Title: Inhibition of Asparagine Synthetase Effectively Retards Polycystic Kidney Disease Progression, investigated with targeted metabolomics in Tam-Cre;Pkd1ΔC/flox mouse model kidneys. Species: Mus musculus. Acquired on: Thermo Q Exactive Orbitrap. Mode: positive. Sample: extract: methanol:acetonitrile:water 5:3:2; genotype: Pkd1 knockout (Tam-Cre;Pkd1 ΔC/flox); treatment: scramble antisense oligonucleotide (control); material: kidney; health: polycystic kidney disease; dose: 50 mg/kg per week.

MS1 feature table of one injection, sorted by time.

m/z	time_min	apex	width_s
167.999	1.90	1.2e5	12
266.883	1.90	1.1e5	4
212.092	1.90	1.1e5	1
116.524	1.90	8.4e4	11
174.957	1.90	7.6e4	6
113.528	1.90	6.9e4	4
482.361	1.91	1.5e6	4
218.121	1.91	8.6e5	1
262.238	1.91	5.3e5	1
115.964	1.91	4.9e5	9
202.217	1.91	4.4e5	1
198.149	1.91	3.7e5	1
257.157	1.91	3.2e5	1
516.299	1.91	2.8e5	3
216.159	1.91	2.7e5	1
237.174	1.91	2.1e5	1
97.065	1.91	2.1e5	2
89.008	1.91	1.9e5	12
636.387	1.91	1.7e5	4
223.169	1.91	1.4e5	3
289.157	1.91	1.1e5	4
327.217	1.91	1.1e5	2
318.210	1.91	9.1e4	1
126.972	1.91	8.4e4	14
193.134	1.91	7.6e4	3
201.112	1.91	6.5e4	5
172.977	1.91	6.3e4	5
527.296	1.91	6.0e4	3
69.070	1.91	6.0e4	2
114.073	1.91	5.1e5	7
158.190	1.91	2.0e5	1
498.289	1.91	1.5e5	2
179.143	1.91	1.5e5	1
291.195	1.91	1.1e5	1
339.141	1.91	1.1e5	2
141.091	1.91	9.4e4	9
125.096	1.91	8.8e4	6
395.204	1.91	8.4e4	2
227.164	1.91	8.4e4	4
388.226	1.91	8.3e4	1
